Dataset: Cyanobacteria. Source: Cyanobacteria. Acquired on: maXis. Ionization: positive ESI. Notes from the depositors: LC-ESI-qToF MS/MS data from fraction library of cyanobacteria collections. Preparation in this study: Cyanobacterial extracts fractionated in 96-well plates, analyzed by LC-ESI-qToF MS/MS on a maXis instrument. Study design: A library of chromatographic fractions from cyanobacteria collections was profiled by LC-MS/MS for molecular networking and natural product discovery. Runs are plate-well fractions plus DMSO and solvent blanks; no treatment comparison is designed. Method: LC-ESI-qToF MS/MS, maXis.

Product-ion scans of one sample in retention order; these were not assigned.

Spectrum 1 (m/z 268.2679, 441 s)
ABUNDANT (over 50%)	156.139 170.159 194.131 203.135 219.114 221.149
LESS ABUNDANT (10 to 50%)	111.115 117.967 127.161 132.944 135.116 154.863 177.165 184.169 185.124 213.119 214.134 253.880

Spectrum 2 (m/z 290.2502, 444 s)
ABUNDANT (over 50%)	110.973 118.925 121.009 137.011 137.100 140.104 154.003 160.130 184.958 188.904 192.093 220.927 223.190 266.081 273.927 286.069
LESS ABUNDANT (10 to 50%)	288.294

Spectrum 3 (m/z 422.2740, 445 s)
ABUNDANT (over 50%)	268.171 322.173 348.281 404.249 419.275 420.250
LESS ABUNDANT (10 to 50%)	149.020 185.012 185.083 252.139 262.187 265.867 271.056 321.241 364.157 383.150 405.270 420.757

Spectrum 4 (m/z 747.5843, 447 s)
ABUNDANT (over 50%)	422.263
LESS ABUNDANT (10 to 50%)	267.158 348.285 423.265
LOW ABUNDANCE (up to 10%)	97.063 185.084 224.104 290.205 296.154 299.147 349.291 350.313 382.282 404.256 420.316 423.390 424.268 461.137

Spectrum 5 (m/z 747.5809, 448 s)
ABUNDANT (over 50%)	348.285 422.263
LESS ABUNDANT (10 to 50%)	185.078 349.293 383.272 423.271
LOW ABUNDANCE (up to 10%)	250.240 253.151 266.152 307.196 322.180 382.267 386.298 424.267 439.868 631.037 677.403 682.775

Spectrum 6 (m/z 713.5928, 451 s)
ABUNDANT (over 50%)	348.285 388.280
LESS ABUNDANT (10 to 50%)	233.175 349.288 389.280
LOW ABUNDANCE (up to 10%)	125.064 137.084 267.111 288.910 335.209 350.272 375.686 381.204 390.328 391.292 403.236 430.942 632.733

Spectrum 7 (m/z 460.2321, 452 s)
ABUNDANT (over 50%)	155.024 157.023 414.216
LESS ABUNDANT (10 to 50%)	156.028 225.025 243.219 279.191 298.032 364.818 378.179 391.284 412.421 413.145 415.216 416.160 423.251 442.290 458.233

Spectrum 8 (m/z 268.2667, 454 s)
ABUNDANT (over 50%)	268.263
LESS ABUNDANT (10 to 50%)	111.115 153.125 212.140 221.063 221.148 223.217
LOW ABUNDANCE (up to 10%)	120.089 133.104 182.111 185.129 203.134 213.142 217.021 228.896 238.210 240.094 249.184

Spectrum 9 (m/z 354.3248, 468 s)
ABUNDANT (over 50%)	331.301
LESS ABUNDANT (10 to 50%)	295.279 313.291 314.292 332.304 349.311
LOW ABUNDANCE (up to 10%)	101.041 101.061 107.937 129.073 131.087 142.158 181.190 210.184 220.939 251.269 315.290 333.311

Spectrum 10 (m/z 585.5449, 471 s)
ABUNDANT (over 50%)	304.259
LESS ABUNDANT (10 to 50%)	305.260 345.290
LOW ABUNDANCE (up to 10%)	168.086 189.794 194.129 215.102 243.949 303.159 304.145 305.175 306.268 307.144 319.225 338.263 350.243 428.810 545.355

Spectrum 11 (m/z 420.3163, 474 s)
ABUNDANT (over 50%)	105.069 113.090 122.055 141.064 145.100 189.172 191.104 253.047 256.172 270.200 286.952 290.968 297.059 321.201 323.256 334.230 368.789 399.249

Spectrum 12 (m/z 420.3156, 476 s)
ABUNDANT (over 50%)	95.085 175.139 247.161 282.067 285.242 304.259 309.135 338.243 359.790 368.790 375.258 385.325 398.339 417.242 418.303
LESS ABUNDANT (10 to 50%)	177.109 288.923 379.209

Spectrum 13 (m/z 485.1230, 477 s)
ABUNDANT (over 50%)	149.044 167.040 202.096 225.067 242.146 242.871 308.216 342.880 351.286 358.790 359.767 420.312 428.925 429.102 450.273 482.295 482.804 483.293

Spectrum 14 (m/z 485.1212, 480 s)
ABUNDANT (over 50%)	136.056 167.040 218.046 224.136 282.184 307.196 309.065 311.998 319.129 350.906 359.277 368.285 370.286 372.257 377.742 416.148 434.230 443.285

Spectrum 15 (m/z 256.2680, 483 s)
ABUNDANT (over 50%)	103.097 118.959 123.118 127.040 131.076 137.095 149.129 163.147 173.153 173.971 185.126 186.194 189.161 194.134 223.017 226.164 234.952 237.180

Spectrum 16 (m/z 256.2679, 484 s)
ABUNDANT (over 50%)	135.115 139.988 189.161 221.143 233.159 254.204
LESS ABUNDANT (10 to 50%)	102.088 116.019 121.103 137.093 172.175 197.793 214.117 214.918 230.033 232.160 237.219 241.050

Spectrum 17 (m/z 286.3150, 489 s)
ABUNDANT (over 50%)	220.932 242.121 252.164 284.292
LESS ABUNDANT (10 to 50%)	160.129 168.070 177.096 198.053 207.898 209.107 240.183 251.129 258.167 260.137 263.138 269.305 276.949 284.330

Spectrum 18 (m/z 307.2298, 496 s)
ABUNDANT (over 50%)	305.169
LESS ABUNDANT (10 to 50%)	149.129 178.072 200.145 207.098 207.138 217.223 220.882 221.113 245.013 297.877 301.889 305.242

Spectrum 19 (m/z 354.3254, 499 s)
ABUNDANT (over 50%)	313.291 331.301
LESS ABUNDANT (10 to 50%)	113.076 295.278 314.294 332.303
LOW ABUNDANCE (up to 10%)	99.062 101.043 147.081 169.187 195.210 220.931 253.289 288.925 311.280 329.288 333.300 349.308

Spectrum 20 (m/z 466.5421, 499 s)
ABUNDANT (over 50%)	116.045 135.057 174.023 217.887 259.942 299.683 328.740 353.850 361.200 381.326 399.782 404.817 421.402 429.325 463.195

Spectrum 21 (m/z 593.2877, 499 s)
ABUNDANT (over 50%)	462.249 533.246
LESS ABUNDANT (10 to 50%)	430.918 433.232 461.228 470.204 487.244 487.274 492.263 493.269 505.225 507.354 534.262 565.227 589.456 590.410 591.313 591.430

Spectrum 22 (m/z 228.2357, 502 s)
ABUNDANT (over 50%)	185.127 203.137 212.142 221.147
LESS ABUNDANT (10 to 50%)	97.098 117.959 124.120 140.998 155.099 167.107 187.124 194.131 199.776 204.143 205.132 206.148 221.054 222.150

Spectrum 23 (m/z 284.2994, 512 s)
ABUNDANT (over 50%)	111.115 124.027 150.047 187.013 228.230 229.237 240.890 250.160
LESS ABUNDANT (10 to 50%)	102.086 149.132 157.111 165.160 189.169 251.161 254.169 259.177 275.128 282.274

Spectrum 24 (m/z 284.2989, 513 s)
ABUNDANT (over 50%)	115.075 123.096 135.112 141.095 166.819 177.163 228.235 241.161 249.205 250.157 250.716 255.109 259.173 265.246 267.271 268.296 282.134 282.276

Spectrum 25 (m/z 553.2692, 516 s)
ABUNDANT (over 50%)	135.048 135.991 185.085 187.108 199.054 209.102 220.099 226.950 291.185 303.242 315.286 359.749 389.758 421.173 461.240 485.194 513.298 551.345

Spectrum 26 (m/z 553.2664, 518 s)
ABUNDANT (over 50%)	97.100 193.982 220.933 223.059 262.929 274.188 322.066 343.220 347.191 350.887 352.896 419.221 454.367 465.276 534.454 537.366 538.515 551.222

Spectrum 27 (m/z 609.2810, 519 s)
ABUNDANT (over 50%)	591.262 606.395
LESS ABUNDANT (10 to 50%)	158.962 177.112 277.139 460.232 476.252 485.230 499.201 521.266 549.233 551.263 559.243 560.238 587.724 606.900 607.403 607.533

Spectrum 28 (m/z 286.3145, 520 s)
ABUNDANT (over 50%)	284.293
LESS ABUNDANT (10 to 50%)	97.934 109.096 123.961 143.084 175.020 212.141 228.230 229.104 241.128 251.135 252.165 268.118 283.085 284.322 284.798

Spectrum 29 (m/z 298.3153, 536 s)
ABUNDANT (over 50%)	228.231
LESS ABUNDANT (10 to 50%)	124.010 130.118 172.099 201.994 223.009 230.236 257.261 265.024 279.233

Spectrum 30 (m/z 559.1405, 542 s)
ABUNDANT (over 50%)	301.209
LESS ABUNDANT (10 to 50%)	200.955 216.928 235.145 262.939 265.028 288.923 299.064 371.160 376.289 439.444 453.325 485.288 490.132 498.464 534.206 538.309 556.305

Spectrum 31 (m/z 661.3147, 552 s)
ABUNDANT (over 50%)	459.218 473.234 487.251 515.242 575.266
LESS ABUNDANT (10 to 50%)	226.947 264.166 459.712 460.226 462.327 474.235 488.251 503.237 547.258 548.277 576.272 601.276 602.289

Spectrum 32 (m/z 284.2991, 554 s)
ABUNDANT (over 50%)	59.051 105.068 123.120 151.960 162.009 165.168 172.168 186.185 203.190 205.193 237.189 239.238 250.162 254.018 269.300 281.136 282.078 282.283

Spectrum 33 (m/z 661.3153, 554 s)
ABUNDANT (over 50%)	460.223 473.233 575.259
LESS ABUNDANT (10 to 50%)	204.082 323.157 459.220 461.235 474.246 475.256 487.245 488.250 503.251 515.240 517.241 520.255 547.275 576.270 578.306

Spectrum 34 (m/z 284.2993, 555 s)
ABUNDANT (over 50%)	95.095 101.059 124.099 192.182 246.143 250.164 254.148 259.168 268.295
LESS ABUNDANT (10 to 50%)	102.088 123.120 159.181 191.179 241.169 255.133 257.114 265.249 282.273

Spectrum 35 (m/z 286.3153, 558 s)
ABUNDANT (over 50%)	284.292
LOW ABUNDANCE (up to 10%)	111.000 135.050 168.140 185.920 186.994 218.926 219.925 220.927 223.169 233.141 236.122 242.248 261.160

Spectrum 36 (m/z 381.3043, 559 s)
ABUNDANT (over 50%)	109.102 239.016 247.246 283.165 367.274 373.283
LESS ABUNDANT (10 to 50%)	98.971 104.918 119.083 161.138 189.164 264.924 271.243 311.302 314.962 323.306 341.279 367.789

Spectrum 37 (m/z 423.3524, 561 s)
ABUNDANT (over 50%)	241.169 250.166 255.161 288.921 313.167 332.360 406.305 421.232
LESS ABUNDANT (10 to 50%)	156.137 226.941 369.280 377.271

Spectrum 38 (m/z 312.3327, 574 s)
ABUNDANT (over 50%)	256.263
LESS ABUNDANT (10 to 50%)	135.041 175.041 183.035 187.170 192.999 219.090 235.126 242.245 254.255 271.256 310.130 310.305

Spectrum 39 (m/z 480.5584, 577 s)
ABUNDANT (over 50%)	219.928 256.300 257.263 268.832 278.183 322.820 339.766 347.792 370.324 382.052 429.086 437.234 439.119 440.140 441.332 442.343 458.163 477.339

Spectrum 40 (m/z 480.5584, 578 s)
ABUNDANT (over 50%)	179.107 256.269 297.146 439.121 439.316 478.541
LESS ABUNDANT (10 to 50%)	151.100 154.077 161.027 195.042 213.139 216.922 301.177 353.794 409.166 450.747 466.327 477.310

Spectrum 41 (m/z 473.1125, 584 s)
ABUNDANT (over 50%)	471.104
LESS ABUNDANT (10 to 50%)	172.115 471.326
LOW ABUNDANCE (up to 10%)	116.050 153.004 175.118 214.015 217.958 240.017 252.004 264.034 268.031 270.015 286.034 319.710 377.321 438.034 438.281

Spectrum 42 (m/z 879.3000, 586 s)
ABUNDANT (over 50%)	471.103 473.102
LESS ABUNDANT (10 to 50%)	172.114 472.107 474.107
LOW ABUNDANCE (up to 10%)	116.051 128.142 173.121 226.951 286.035 475.100

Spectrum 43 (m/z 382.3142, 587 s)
ABUNDANT (over 50%)	107.968 158.965 174.978 179.144 182.116 225.258 226.951 243.942 265.899 333.301 341.393 346.120 351.294 351.372 352.802 360.289 378.272 380.208

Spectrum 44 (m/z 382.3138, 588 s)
ABUNDANT (over 50%)	226.952 242.289 351.302 354.397 359.327 368.290 369.088
LESS ABUNDANT (10 to 50%)	111.113 158.967 240.230 289.253 315.863 327.126 331.308 351.779 378.268 380.241 380.381

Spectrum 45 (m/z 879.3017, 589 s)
ABUNDANT (over 50%)	471.104 473.101
LESS ABUNDANT (10 to 50%)	172.112 472.106 474.104 475.096
LOW ABUNDANCE (up to 10%)	173.120 174.108 215.082 226.959 252.875 288.030 392.877 450.684 452.363 532.992 556.919 608.867

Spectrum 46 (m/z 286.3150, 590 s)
ABUNDANT (over 50%)	284.292
LESS ABUNDANT (10 to 50%)	121.950 152.999 158.998 172.983 187.086 202.869 217.121 220.930 220.989 221.034 240.054 245.874 253.193 265.053 268.300 272.125 281.827

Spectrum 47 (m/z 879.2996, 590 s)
ABUNDANT (over 50%)	471.103 473.098
LESS ABUNDANT (10 to 50%)	116.053 172.111 472.107 474.101 475.088 877.569
LOW ABUNDANCE (up to 10%)	128.148 268.026 269.034 362.922 446.888 477.853 655.205 676.788 703.886 876.620

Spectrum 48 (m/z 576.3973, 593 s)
ABUNDANT (over 50%)	574.411
LESS ABUNDANT (10 to 50%)	144.076 173.106 200.943 226.945 297.170 371.159 397.295 442.864 461.321 471.340 531.425 542.842 557.477 573.408 573.888 573.921 574.884

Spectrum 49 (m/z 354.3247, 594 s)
ABUNDANT (over 50%)	331.301
LESS ABUNDANT (10 to 50%)	313.291 314.290 332.305 349.314
LOW ABUNDANCE (up to 10%)	113.080 118.095 129.073 129.101 130.072 147.084 253.290 293.264 295.276 296.279 315.290 332.366 333.302

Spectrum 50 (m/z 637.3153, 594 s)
ABUNDANT (over 50%)	559.266
LESS ABUNDANT (10 to 50%)	226.950 362.928 407.222 430.911 459.215 473.242 486.220 503.240 513.228 515.237 532.256 549.278 550.280 560.272 587.257 619.300 635.153

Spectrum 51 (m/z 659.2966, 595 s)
ABUNDANT (over 50%)	226.947 599.265 627.252
LESS ABUNDANT (10 to 50%)	158.967 252.879 271.170 322.859 420.883 471.132 483.220 537.222 615.302 619.278 641.270 641.434 642.269 656.376 657.600

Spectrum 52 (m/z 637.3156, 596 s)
ABUNDANT (over 50%)	226.950 559.270 560.274 635.151
LESS ABUNDANT (10 to 50%)	362.928 421.252 430.912 473.236 485.229 503.244 513.231 531.240 546.268 578.300 587.262 619.287 620.285 634.154

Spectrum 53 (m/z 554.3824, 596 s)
ABUNDANT (over 50%)	220.933 226.947 254.148 294.941 320.878 364.206 418.874 476.940 479.064 550.615 551.341 551.470 551.632
LESS ABUNDANT (10 to 50%)	552.386

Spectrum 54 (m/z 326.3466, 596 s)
ABUNDANT (over 50%)	256.260
LESS ABUNDANT (10 to 50%)	102.090 107.085 115.963 128.103 158.151 158.968 167.032 200.199 256.310 257.282 284.301 286.309 294.278 323.160 324.216 324.324

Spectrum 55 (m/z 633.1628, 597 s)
ABUNDANT (over 50%)	158.963 226.951 362.924 430.911 559.273 619.285 630.273
LESS ABUNDANT (10 to 50%)	194.932 293.132 371.095 498.904 499.892 517.226 577.278 591.304 598.898 627.405 629.268

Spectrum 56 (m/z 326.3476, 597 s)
ABUNDANT (over 50%)	256.263
LESS ABUNDANT (10 to 50%)	75.010 130.144 158.898 161.131 179.105 191.039 249.879 257.264 265.187 266.891 286.313 324.350

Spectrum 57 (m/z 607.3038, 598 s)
ABUNDANT (over 50%)	547.269 548.268
LESS ABUNDANT (10 to 50%)	226.966 254.862 336.929 460.215 461.229 478.268 478.808 499.794 519.276 549.272 566.297 576.900 578.239 604.422 605.410 605.479

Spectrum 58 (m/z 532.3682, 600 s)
ABUNDANT (over 50%)	115.998 226.946 270.322 329.246 336.808 395.730 397.014 461.381 464.413 465.206 467.304 472.975 516.252 527.304 527.775 529.364 529.440 529.871

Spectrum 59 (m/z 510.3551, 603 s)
ABUNDANT (over 50%)	221.138 226.950 373.223 441.338 471.103 492.550 507.346 508.546
LESS ABUNDANT (10 to 50%)	240.921 300.732 304.781 306.887 447.997 448.224 472.128 480.407 499.354 500.364

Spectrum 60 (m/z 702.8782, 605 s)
ABUNDANT (over 50%)	226.949
LESS ABUNDANT (10 to 50%)	158.968 184.888 294.939 430.917 498.910 566.883
LOW ABUNDANCE (up to 10%)	159.003 329.235 362.923 363.926 367.195 379.195 395.073 471.093 540.888 587.402 612.340

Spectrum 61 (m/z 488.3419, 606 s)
ABUNDANT (over 50%)	97.104 158.959 243.138 256.718 294.933 297.081 308.216 351.211 420.378 444.729 477.843 478.387 485.116 485.339 486.352 486.504
LESS ABUNDANT (10 to 50%)	249.121 477.329

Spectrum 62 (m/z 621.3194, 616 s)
ABUNDANT (over 50%)	146.116 561.282
LESS ABUNDANT (10 to 50%)	139.128 147.122 252.873 311.293 433.240 460.241 461.228 505.225 506.253 520.271 532.234 533.248 547.264 548.271 562.281 594.265

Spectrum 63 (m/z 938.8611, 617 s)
ABUNDANT (over 50%)	466.533
LESS ABUNDANT (10 to 50%)	226.948 467.535 468.538
LOW ABUNDANCE (up to 10%)	249.055 310.913 318.998 362.926 463.410 466.432 495.303 498.911 514.915 644.272 709.288 751.455 771.856 918.519

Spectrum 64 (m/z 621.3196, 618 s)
ABUNDANT (over 50%)	561.283
LESS ABUNDANT (10 to 50%)	146.114 311.297 431.219 447.212 459.214 460.216 461.230 462.232 487.254 488.259 492.249 496.351 533.260 534.254 562.294 563.296 593.273

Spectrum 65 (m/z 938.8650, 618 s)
ABUNDANT (over 50%)	466.531
LESS ABUNDANT (10 to 50%)	226.951 467.536
LOW ABUNDANCE (up to 10%)	281.116 294.941 362.937 410.722 430.910 447.907 466.681 468.534 566.883 570.244 644.297 808.433 826.243 838.860 846.829

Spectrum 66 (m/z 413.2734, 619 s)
ABUNDANT (over 50%)	410.470 411.471
LESS ABUNDANT (10 to 50%)	143.074 211.078 242.927 301.137 352.799 374.796 381.286 395.374 411.300 411.344
LOW ABUNDANCE (up to 10%)	121.083 152.141 159.963 276.930 372.365 398.364

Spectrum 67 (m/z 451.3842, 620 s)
ABUNDANT (over 50%)	226.949 259.023 320.863 340.346 373.199 382.297 399.306 413.266 417.819 429.189 448.379 449.256
LESS ABUNDANT (10 to 50%)	243.138 336.846 377.297 383.820 385.800 414.283

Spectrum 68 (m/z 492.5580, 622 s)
ABUNDANT (over 50%)	140.076 149.093 158.960 187.152 242.248 242.291 289.924 319.802 378.850 425.126 440.667 456.147 469.819 471.795 487.808 489.792 490.334 490.550

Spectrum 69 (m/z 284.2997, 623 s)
ABUNDANT (over 50%)	266.285
LESS ABUNDANT (10 to 50%)	109.112 124.125 135.096 142.114 147.987 187.081 189.221 201.050 218.011 233.895 243.883 260.726 261.890 264.150 279.902 282.208 282.283

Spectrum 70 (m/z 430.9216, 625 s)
ABUNDANT (over 50%)	226.949
LESS ABUNDANT (10 to 50%)	158.962 428.303 429.309
LOW ABUNDANCE (up to 10%)	90.975 109.098 213.006 234.090 267.099 318.852 320.870 331.271 352.347 371.163 380.218 393.363 411.383 429.189

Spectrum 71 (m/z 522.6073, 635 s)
ABUNDANT (over 50%)	144.071 184.890 185.888 188.098 254.274 304.985 306.886 322.202 388.852 456.839 519.540 520.327
LESS ABUNDANT (10 to 50%)	121.963 158.967 227.955 384.835 385.891 494.552

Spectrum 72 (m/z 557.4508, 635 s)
ABUNDANT (over 50%)	226.951 352.896 554.381 555.375
LESS ABUNDANT (10 to 50%)	95.077 158.970 216.922 220.942 230.042 243.949 389.157 418.767 420.806 486.239 554.865 555.342 555.619 555.846

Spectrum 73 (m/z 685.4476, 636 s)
ABUNDANT (over 50%)	226.951
LESS ABUNDANT (10 to 50%)	90.975 126.097 158.963 189.019 225.252 263.133 346.798 349.163 364.833 405.129 430.909 442.875 546.801 547.737 597.370 620.919 665.352

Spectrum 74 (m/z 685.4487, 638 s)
ABUNDANT (over 50%)	226.950
LESS ABUNDANT (10 to 50%)	209.071 227.949 263.123 289.040 326.899 331.160 346.794 444.813 480.573 482.914 515.715 599.865 608.932 618.710 620.419 635.909 682.460
